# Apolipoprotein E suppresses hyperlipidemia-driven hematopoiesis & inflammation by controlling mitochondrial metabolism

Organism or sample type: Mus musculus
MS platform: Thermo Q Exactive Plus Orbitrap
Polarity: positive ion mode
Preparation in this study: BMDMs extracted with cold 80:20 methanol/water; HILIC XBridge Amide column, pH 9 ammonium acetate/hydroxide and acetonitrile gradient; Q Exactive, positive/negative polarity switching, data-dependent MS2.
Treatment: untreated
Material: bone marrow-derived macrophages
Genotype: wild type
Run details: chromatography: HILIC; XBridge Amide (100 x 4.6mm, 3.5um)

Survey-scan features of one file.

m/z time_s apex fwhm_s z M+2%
259.9514 755 8.4e4 12 - -
281.9332 755 6.1e4 9 - -
314.1708 755 5.7e4 20 - -
189.1233 755 5.6e4 19 - -
293.0979 756 1.3e6 7 - -
137.9832 756 1.1e6 9 - -
252.9772 756 8.8e5 9 - -
278.8619 756 7.5e5 10 - -
199.9391 756 2.9e5 10 - -
382.8368 756 2.8e5 10 - -
273.9064 756 2.6e5 9 - -
224.9917 756 2.5e5 12 - -
174.8865 756 1.9e5 10 - -
180.0880 756 1.9e5 9 - -
144.9344 756 1.8e5 10 - -
398.8106 756 1.8e5 7 - -
235.9505 756 1.6e5 9 - -
240.9059 756 1.5e5 10 - -
377.8817 756 1.3e5 7 - -
294.8357 756 1.3e5 10 - -
372.9261 756 1.2e5 7 - -
264.8838 756 1.2e5 9 - -
259.9285 756 1.0e5 7 - -
381.1686 756 9.3e4 14 - -
244.0237 756 8.8e4 10 - -
256.8800 756 8.1e4 7 - -
280.8586 756 7.8e4 7 - -
268.9511 756 7.7e4 7 - -
218.9745 756 7.3e4 12 - -
274.9594 756 6.8e4 10 - -
303.9144 756 6.8e4 9 - -
290.1054 756 6.8e4 17 - -
189.0577 756 5.9e4 10 - -
166.9164 756 5.4e4 9 - -
133.0278 758 6.6e5 9 - -
170.0812 758 4.1e5 20 - -
248.0218 758 3.5e5 9 - -
243.1340 758 2.5e5 12 - -
266.1056 758 2.1e5 12 - -
153.9571 758 1.9e5 9 - -
252.1443 758 1.9e5 15 - -
312.1553 758 1.8e5 12 - -
260.0013 758 1.6e5 12 - -
179.0098 758 1.2e5 9 - -
190.1437 758 1.2e5 20 - -
302.0634 758 1.1e5 15 - -
260.1606 758 9.1e4 10 - -
254.9729 758 8.7e4 7 - -
222.0796 758 7.0e4 16 - -
198.0526 758 6.7e4 24 - -
324.1471 758 6.6e4 10 - -
358.1086 758 6.0e4 7 - -
132.0657 758 5.1e4 34 - -
142.0863 758 4.7e4 53 - -
279.9147 758 4.5e4 9 - -
258.1102 760 1.2e6 14 - -
290.0204 760 7.6e5 7 - -
337.1426 760 4.6e5 19 1 -
331.9922 760 3.2e5 9 - -
473.9232 760 2.8e5 7 - -
252.1080 760 2.0e5 12 - -
364.1420 760 1.4e5 15 - -
451.9413 760 1.3e5 7 - -
294.1548 760 1.3e5 15 - -
428.1761 760 1.2e5 10 - -
489.8977 760 1.2e5 7 - -
280.1391 760 9.8e4 10 - -
439.1554 760 8.3e4 8 - -
135.0666 760 5.2e4 142 - -
312.0022 761 3.9e5 7 - -
369.9480 761 3.6e5 10 - -
397.1449 761 1.0e5 10 - -
127.0727 761 7.0e4 80 - -
184.0733 761 5.8e4 10 - -
156.0767 763 1.3e6 8 - -
247.1666 763 9.2e5 227 1 -
213.0403 763 8.6e5 10 - -
447.0673 763 7.1e5 10 1 -
634.1134 763 3.4e5 7 - -
231.9885 763 2.9e5 12 - -
565.0097 763 2.6e5 8 - -
191.0663 763 2.5e5 10 - -
461.0353 763 2.1e5 8 - -
375.9556 763 2.0e5 10 - -
170.0923 763 2.0e5 8 - -
248.0877 763 1.7e5 12 - -
195.0167 763 1.5e5 8 - -
133.0739 763 1.3e5 8 - -
235.0219 763 1.0e5 10 - -
194.0324 763 9.5e4 10 - -
296.1160 763 9.2e4 12 - -
391.9302 763 7.8e4 8 - -
210.0740 763 5.6e4 12 - -
262.1471 763 5.2e4 24 - -
393.1685 763 5.1e4 20 - -
397.9377 763 5.0e4 7 - -
149.0709 763 4.6e4 79 - -
256.0069 765 1.0e6 10 - -
359.1242 765 7.8e5 8 1 -
253.9704 765 6.4e5 12 - -
212.0537 765 5.3e5 12 - -
136.0482 765 5.2e5 12 - -
212.0514 765 4.3e5 10 - -
467.0427 765 3.6e5 7 - -
367.0774 765 3.2e5 8 - -
375.0982 765 3.1e5 8 - -
386.1238 765 2.9e5 12 1 -
656.0956 765 2.5e5 7 - -
279.6861 765 2.3e5 12 2 -
430.1613 765 2.3e5 8 - -
402.0979 765 2.2e5 7 - -
275.0518 765 2.1e5 10 - -
277.9888 765 1.7e5 10 - -
304.0610 765 1.6e5 8 - -
331.0605 765 1.5e5 8 - -
334.1369 765 1.4e5 10 - -
212.0263 765 1.3e5 8 - -
446.1352 765 1.3e5 8 - -
291.0166 765 1.1e5 10 - -
154.0586 765 1.1e5 8 - -
234.0371 765 1.1e5 8 - -
271.9809 765 1.0e5 10 - -
152.0220 765 1.0e5 8 - -
469.0491 765 9.7e4 10 - -
483.0169 765 9.5e4 7 - -
457.1606 765 8.8e4 7 - -
221.0033 765 8.4e4 8 - -
234.0353 765 8.1e4 8 - -
350.1108 765 7.7e4 10 - -
259.9785 765 6.9e4 8 - -
332.0430 765 6.7e4 10 - -
393.2091 765 6.7e4 191 - -
275.0392 765 5.7e4 8 - -
389.0595 766 1.4e5 10 - -
338.0097 766 1.3e5 10 - -
313.9654 766 1.1e5 8 - -
293.9630 766 6.1e4 7 - -
228.0219 766 5.3e4 14 - -
152.0706 766 4.7e4 116 - -
219.0504 768 2.4e5 14 - -
353.9838 768 8.2e4 10 - -
105.0460 768 7.2e4 55 - -
778.0957 768 7.0e4 7 - -
84.0574 768 7.0e4 109 - -
411.0410 768 6.2e4 7 - -
589.0439 770 5.4e5 12 1 -
200.0059 770 4.1e5 15 - -
422.0358 770 2.5e5 14 - -
405.0090 770 2.3e5 15 - -
193.9980 770 2.2e5 15 - -
611.0249 770 2.1e5 14 - -
221.9880 770 7.9e4 14 - -
104.9958 770 6.6e4 14 - -
156.0487 770 4.5e4 7 - -
215.9799 772 1.2e5 15 - -
605.0178 772 8.8e4 12 - -
111.0665 773 9.1e4 166 - -
633.0069 773 7.3e4 10 - -
304.0079 773 5.0e4 58 - -
148.0869 773 4.5e4 60 - -
426.9880 773 4.5e4 12 - -
324.0589 775 6.5e5 12 1 -
80.9479 775 4.3e5 22 - -
291.0821 775 3.1e5 9 - -
331.0447 775 2.0e5 10 - -
346.0406 775 1.8e5 10 - -
82.9449 775 1.5e5 19 - -
83.0627 775 1.5e5 33 - -
121.9744 775 1.4e5 19 - -
313.0639 775 1.3e5 9 - -
106.9716 775 1.2e5 19 - -
226.9877 775 1.1e5 15 - -
315.0673 775 8.4e4 10 - -
351.0014 775 8.3e4 26 - -
162.9509 775 6.8e4 19 - -
391.0656 775 6.6e4 10 - -
368.0222 775 5.7e4 7 - -
246.1812 775 5.4e4 19 - -
134.9664 775 5.1e4 15 - -
106.9965 775 5.0e4 27 - -
222.0049 777 9.1e5 26 1 -
268.9984 777 8.1e5 24 1 -
128.9535 777 6.2e5 17 - -
142.9481 777 4.2e5 20 - -
262.9818 777 3.5e5 22 - -
144.9275 777 3.0e5 17 - -
62.9820 777 1.8e5 19 - -
344.9843 777 1.3e5 17 - -
183.9745 777 1.1e5 19 - -
278.9554 777 9.2e4 22 - -
206.9876 777 8.5e4 10 - -
104.9887 777 7.6e4 21 - -
122.9455 777 7.5e4 104 - -
329.0066 777 5.0e4 14 - -
121.9697 777 4.7e4 60 - -
241.0311 778 5.5e5 17 1 14
284.9722 778 3.0e5 27 - -
247.0040 778 2.1e5 22 - -
158.9220 778 1.5e5 17 - -
180.9785 778 1.5e5 131 - -
164.9300 778 1.5e5 20 - -
251.0322 778 9.4e4 19 - -
180.9038 778 9.1e4 19 - -
104.9961 778 6.7e4 38 - -
263.0133 778 6.4e4 12 - -
242.9618 778 5.4e4 14 - -
366.9750 778 4.7e4 14 - -
238.0380 780 1.2e5 10 - -
749.2799 780 6.8e4 19 - -
305.9488 784 7.9e4 27 - -
771.2618 784 6.4e4 17 - -
203.9728 784 4.8e4 38 - -
299.9408 784 4.6e4 27 - -
207.9722 785 4.0e5 26 - -
267.9934 785 8.5e4 24 - -
375.0438 785 6.2e4 19 - -
164.0153 785 5.3e4 7 - -
201.9642 787 1.1e6 26 - -
327.0090 787 7.0e5 17 - -
446.0463 787 4.1e5 14 - -
348.9908 787 2.2e5 19 - -
342.9830 787 2.0e5 19 - -
223.9461 787 1.9e5 34 - -
631.1479 787 1.9e5 9 - -
161.9928 787 1.7e5 27 - -
142.0900 787 1.5e5 15 - -
227.0167 787 1.5e5 17 - -
353.0618 787 1.4e5 15 - -
142.0176 787 1.3e5 12 - -
283.9670 787 1.3e5 26 - -
364.9649 787 1.0e5 24 - -
262.0263 787 9.7e4 19 - -
490.0104 787 9.0e4 12 - -
166.0126 787 8.9e4 17 - -
142.0355 787 8.8e4 15 - -
303.0030 787 8.8e4 20 - -
217.9381 787 8.4e4 26 - -
356.0755 787 8.2e4 9 - -
297.0610 787 7.7e4 17 - -
203.9623 787 7.3e4 26 - -
439.1556 787 7.2e4 9 - -
142.0456 787 7.1e4 14 - -
142.0372 787 7.0e4 10 - -
245.9988 787 7.0e4 22 - -
124.9375 787 6.4e4 26 - -
287.0260 787 6.1e4 43 - -
498.2189 787 5.7e4 7 - -
142.0392 787 5.6e4 15 - -
424.0643 789 7.8e5 12 1 -
569.0550 789 3.0e5 14 1 -
143.0236 789 2.2e5 17 - -
321.0011 789 2.0e5 17 - -
375.0980 789 2.0e5 14 - -
281.0209 789 2.0e5 20 - -
364.0650 789 1.8e5 12 - -
468.0283 789 1.7e5 15 - -
265.0435 789 1.7e5 20 - -
565.0826 789 1.5e5 9 - -
220.0036 789 1.2e5 12 - -
171.1856 789 1.1e5 53 - -
397.1020 789 1.1e5 10 - -
402.0976 789 9.9e4 15 - -
181.9803 789 9.8e4 19 - -
587.0657 789 9.2e4 10 - -
710.0722 789 7.9e4 14 - -
261.9768 789 7.3e4 24 - -
609.0474 789 6.8e4 9 - -
451.0218 789 6.2e4 20 - -
241.9855 789 5.9e4 14 - -
362.0184 789 5.4e4 10 - -
732.0546 789 5.2e4 7 - -
446.1356 789 5.2e4 14 - -
484.0023 789 4.6e4 9 - -
141.2416 790 1.6e5 12 - -
142.8178 790 1.6e5 10 - -
142.0075 790 1.0e5 9 - -
590.0889 792 1.8e5 12 - -
142.0339 792 1.6e5 19 - -
141.9638 792 9.8e4 19 - -
278.0636 792 4.7e4 17 - -
450.0184 794 4.6e5 20 - -
261.1309 794 1.8e5 235 - -
591.0381 794 1.3e5 17 - -
444.0313 794 7.5e4 9 - -
105.0458 794 6.0e4 19 - -
164.0154 794 5.3e4 14 - -
192.0502 795 5.0e5 10 - -
472.0006 795 1.4e5 27 - -
337.1715 795 8.2e4 17 - -
613.0183 795 4.7e4 15 - -
487.9745 795 4.5e4 22 - -
133.1335 797 1.5e5 26 - -
465.9925 797 9.6e4 32 - -
211.2731 797 4.6e4 98 - -
398.1287 797 4.6e4 9 - -
277.1032 799 2.1e5 12 - -
243.9490 799 8.7e4 34 - -
259.9229 799 6.3e4 34 - -
204.1475 799 5.0e4 24 - -
263.0527 799 5.0e4 7 - -
239.9201 799 4.6e4 31 - -
164.0740 801 6.2e4 31 - -
199.0012 802 1.5e5 142 - -
198.0275 807 3.4e5 12 - -
223.0746 807 6.7e4 17 - -
464.2349 807 6.3e4 10 - -
220.0095 807 6.3e4 9 - -
340.0807 809 2.1e5 9 - -
303.0476 809 7.2e4 12 - -
320.1086 809 6.5e4 17 - -
219.1340 809 6.3e4 10 - -
180.9040 809 4.6e4 72 - -
263.0876 811 8.5e5 10 1 -
285.0693 811 1.6e5 10 - -
338.0650 813 6.5e4 9 - -
245.0769 813 4.6e4 7 - -
304.0791 814 5.2e5 15 1 -
399.1443 814 2.3e5 26 1 -
326.0611 814 1.1e5 14 - -
236.9982 816 4.6e5 17 - -
298.1373 816 4.4e5 14 1 -
252.9721 816 2.3e5 17 - -
186.0162 816 2.0e5 17 - -
316.0512 816 2.0e5 21 - -
338.0763 816 1.5e5 14 - -
297.0066 816 1.3e5 14 - -
314.1112 816 8.9e4 15 - -
142.0219 816 8.7e4 19 - -
205.1183 816 7.6e4 10 - -
320.1189 816 7.5e4 12 - -
199.1442 816 7.2e4 15 - -
258.9802 816 7.0e4 15 - -
289.9809 816 5.9e4 15 - -
274.9540 816 5.8e4 15 - -
293.0357 818 5.6e4 10 - -
271.0537 819 1.5e5 14 - -
291.1298 819 1.2e5 10 - -
331.0069 819 1.0e5 24 - -
275.0249 819 9.6e4 17 - -
309.0097 819 4.8e4 7 - -
184.0617 823 5.3e4 67 - -
422.0358 826 2.6e5 17 - -
532.1871 826 1.1e5 10 - -
217.1046 828 2.5e5 223 - -
426.9911 828 9.3e4 17 - -
309.1654 828 8.5e4 29 - -
357.1224 828 8.1e4 19 - -
278.0634 828 6.9e4 12 - -
306.0930 828 5.4e4 14 - -
347.0742 830 1.5e5 15 - -
184.0630 830 1.1e5 17 - -
185.0707 830 1.0e5 15 - -
304.0321 830 1.0e5 15 - -
83.0630 830 7.9e4 33 - -
184.1668 830 6.6e4 15 - -
310.0401 830 6.5e4 14 - -
369.0559 830 6.4e4 14 - -
184.0871 830 5.8e4 10 - -
124.9999 830 5.2e4 21 - -
266.0108 830 4.9e4 17 - -
418.1570 830 4.9e4 7 - -
228.0372 831 3.0e5 14 - -
367.1391 831 2.7e5 12 - -
325.0922 831 2.5e5 14 - -
612.1265 831 2.4e5 10 1 -
288.0583 831 2.1e5 15 - -
389.1213 831 1.0e5 10 - -
284.0323 831 9.7e4 12 - -
279.9878 831 7.7e4 15 - -
282.0412 831 6.2e4 14 - -
323.0678 831 6.2e4 15 - -
262.0506 831 5.7e4 12 - -
307.0901 831 4.7e4 15 - -
184.0805 833 1.9e5 15 - -
244.0112 833 1.5e5 15 - -
264.0139 833 1.3e5 17 - -
184.0845 833 8.6e4 21 - -
326.0138 833 6.2e4 21 - -
285.9957 833 5.1e4 14 - -
96.9218 837 3.4e5 75 - -
606.0841 838 1.3e5 10 - -
290.1461 843 1.5e5 12 - -
261.0371 843 5.6e4 14 - -
114.0663 845 1.2e6 135 - -
78.9557 845 1.6e5 81 - -
149.1285 850 1.1e6 17 1 -
599.1857 850 8.3e4 10 - -
262.1400 852 1.7e5 12 - -
160.9014 852 6.1e4 107 - -
83.0632 854 5.2e4 21 - -
449.0771 857 7.5e5 10 1 8
465.0519 857 2.3e5 10 - -
471.0591 857 1.4e5 10 - -
404.0252 857 1.1e5 26 - -
483.0148 857 1.1e5 12 - -
487.0336 857 7.3e4 12 - -
603.0236 857 7.2e4 9 - -
485.0102 857 4.8e4 14 - -
598.0679 859 2.3e5 10 1 -
405.0087 859 5.0e4 16 - -
